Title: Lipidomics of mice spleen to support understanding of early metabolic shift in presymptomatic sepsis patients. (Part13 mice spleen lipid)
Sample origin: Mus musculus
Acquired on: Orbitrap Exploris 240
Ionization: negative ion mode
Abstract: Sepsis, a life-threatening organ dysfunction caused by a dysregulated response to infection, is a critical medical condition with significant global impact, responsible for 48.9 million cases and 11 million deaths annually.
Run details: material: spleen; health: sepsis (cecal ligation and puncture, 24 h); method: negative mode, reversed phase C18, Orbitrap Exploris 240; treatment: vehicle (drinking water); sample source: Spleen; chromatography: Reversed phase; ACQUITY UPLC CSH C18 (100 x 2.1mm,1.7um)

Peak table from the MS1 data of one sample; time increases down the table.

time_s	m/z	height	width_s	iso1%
175	767.153	2.4e5	8	-
175	726.079	2.1e5	6	-
175	758.073	1.9e5	8	-
175	778.030	1.8e5	6	-
176	225.025	7.2e5	5	-
176	203.074	5.2e5	6	-
176	201.071	4.3e5	4	-
176	755.040	3.9e5	5	-
176	689.137	3.9e5	6	58
176	732.023	3.8e5	8	-
176	1271.231	3.7e5	5	-
176	741.012	3.1e5	8	-
176	751.043	3.0e5	8	-
176	285.065	2.9e5	3	-
176	672.149	2.7e5	6	-
176	227.495	1.7e5	6	-
177	224.027	1.1e6	5	-
177	635.151	8.0e5	5	-
177	749.043	6.0e5	9	-
177	680.158	5.7e5	5	-
177	738.079	5.5e5	5	59
177	772.993	5.2e5	7	-
177	770.996	4.4e5	8	-
177	433.102	4.4e5	5	-
177	1295.275	4.1e5	6	-
177	699.049	3.7e5	5	-
177	752.044	3.7e5	5	-
177	359.083	3.5e5	5	-
177	315.058	2.5e5	5	-
177	698.128	2.4e5	8	-
177	570.846	2.4e5	8	-
177	743.052	2.2e5	9	-
177	753.044	5.6e5	6	-
177	776.106	4.1e5	8	-
177	793.110	3.9e5	8	72
177	634.153	2.9e5	6	-
177	783.038	2.8e5	8	68
177	760.023	2.6e5	8	-
177	782.037	2.5e5	5	-
177	508.876	2.0e5	8	-
178	739.013	1.0e6	8	46
178	804.058	4.0e5	8	-
178	777.103	3.9e5	8	57
178	767.051	2.5e5	5	-
178	733.023	2.1e5	8	-
178	745.115	6.3e5	6	70
178	521.083	1.8e5	7	-
178	780.033	1.7e5	8	-
179	748.043	1.2e6	9	-
179	794.030	7.0e5	9	-
179	796.027	5.7e5	9	51
179	655.068	3.3e5	6	53
179	750.043	2.5e5	9	-
179	752.081	1.6e5	4	-
180	991.418	4.1e5	3	63
180	711.069	2.8e5	4	-
180	729.996	1.6e5	3	-
181	473.270	8.1e5	3	22
181	518.143	6.2e5	4	25
181	502.223	5.5e5	4	27
181	631.078	2.4e5	5	-
181	522.136	2.1e5	4	-
181	632.078	1.7e5	5	-
182	492.194	8.3e5	4	27
182	505.051	4.5e5	4	44
182	445.275	3.0e5	4	21
182	954.282	2.5e5	6	74
182	505.172	2.4e5	4	-
182	486.159	2.3e5	5	-
182	935.356	2.0e5	6	94
182	633.076	1.8e5	5	45
182	964.311	1.6e5	5	78
182	457.297	1.6e5	4	-
182	373.045	4.5e5	5	-
182	421.226	3.0e5	5	24
182	791.123	2.5e5	3	77
182	299.026	2.5e5	5	24
182	480.170	1.5e5	3	-
183	641.107	7.5e5	4	61
183	384.161	3.8e5	5	23
183	355.158	3.1e5	4	34
183	426.103	1.9e5	4	19
183	374.132	1.9e5	5	32
183	467.190	1.8e5	5	-
184	416.074	7.7e5	5	20
184	420.068	2.1e5	5	-
186	735.019	6.5e5	3	-
186	219.845	4.0e5	5	-
186	651.102	3.2e5	3	57
186	221.842	2.7e5	7	-
186	341.049	1.9e5	3	-
186	205.840	1.9e5	10	-
186	207.837	1.8e5	5	-
186	670.029	1.7e5	3	65
186	215.868	1.5e5	7	-
186	210.950	5.2e5	9	-
186	256.955	4.8e5	9	-
186	493.242	3.3e5	7	31
186	299.002	2.1e5	5	-
186	709.096	1.9e5	3	64
187	522.136	6.6e5	3	-
187	486.159	2.7e5	3	-
187	480.170	1.7e5	4	-
188	655.068	9.2e5	3	54
188	507.121	3.2e5	26	-
188	298.047	1.7e5	3	-
188	293.249	2.8e5	9	-
189	717.105	4.5e5	5	62
189	772.453	3.5e5	3	52
189	445.275	3.4e5	6	29
189	309.174	3.4e5	4	14
189	523.252	2.6e5	7	29
189	235.926	2.4e5	43	-
189	310.931	2.1e5	14	-
189	1470.180	2.0e5	3	99
189	353.200	1.9e5	5	-
189	762.425	1.7e5	3	57
189	768.156	1.5e5	5	49
189	343.994	1.4e5	6	-
190	339.200	1.3e6	4	20
190	297.153	9.7e5	4	21
190	808.573	9.6e5	4	44
190	502.223	6.7e5	5	26
190	791.582	6.6e5	3	57
190	265.148	6.3e5	4	15
190	457.226	6.2e5	4	37
190	277.184	6.0e5	4	15
190	841.489	5.3e5	3	70
190	403.306	5.3e5	4	32
190	291.200	4.9e5	4	12
190	731.066	4.4e5	5	61
190	632.181	3.9e5	6	32
190	288.936	3.8e5	8	11
190	840.489	3.5e5	3	-
190	305.216	3.1e5	4	22
190	293.179	3.1e5	5	16
190	281.249	3.0e5	3	-
190	457.298	2.8e5	7	29
190	1081.904	2.8e5	3	51
190	739.567	2.5e5	5	61
190	837.489	2.5e5	3	60
190	320.886	2.3e5	7	-
190	781.556	2.2e5	3	60
190	378.918	2.0e5	7	-
190	845.492	2.0e5	4	50
190	603.228	1.9e5	5	-
190	790.586	1.6e5	3	-
190	535.181	1.4e5	4	-
190	821.116	1.4e5	3	64
190	700.168	3.7e5	6	29
190	248.900	2.5e5	6	-
190	249.978	2.4e5	15	-
190	541.257	2.3e5	6	34
190	807.576	2.0e5	4	-
190	625.166	1.9e5	4	-
190	491.359	1.5e5	6	35
190	519.186	1.5e5	5	-
191	371.066	5.7e5	5	22
191	299.026	4.5e5	5	19
191	570.211	3.2e5	7	-
192	474.273	6.2e5	7	20
192	597.079	5.2e5	4	44
192	519.104	1.9e5	4	51
192	859.459	1.9e5	6	84
192	857.461	1.7e5	3	-
192	492.195	5.8e5	8	-
192	221.025	3.0e5	33	-
192	486.159	2.8e5	3	-
192	480.170	2.4e5	3	-
192	494.191	2.1e5	3	28
192	505.172	1.9e5	3	-
193	522.135	6.4e5	3	-
193	493.242	4.2e5	15	-
193	709.095	2.7e5	3	-
193	631.078	2.5e5	2	-
193	785.092	2.4e5	4	-
193	541.148	2.2e5	3	-
193	543.145	1.9e5	3	-
193	757.075	2.9e5	2	-
193	754.076	2.4e5	3	-
193	502.137	1.5e5	3	-
194	684.061	6.9e5	3	-
194	463.095	5.3e5	4	42
194	670.115	3.4e5	3	-
194	637.134	1.7e5	4	-
195	567.088	8.4e5	4	48
195	1225.271	5.4e5	3	82
195	676.027	4.6e5	5	50
195	593.122	4.2e5	4	62
195	699.107	3.5e5	4	-
195	746.026	3.2e5	3	-
195	585.137	2.7e5	8	-
195	706.014	1.9e5	5	-
195	589.070	1.7e5	3	-
195	737.994	1.1e6	3	-
195	735.996	9.0e5	3	-
195	203.087	7.8e5	4	-
195	623.109	4.0e5	5	-
195	1201.188	4.0e5	3	-
195	203.074	3.1e5	5	-
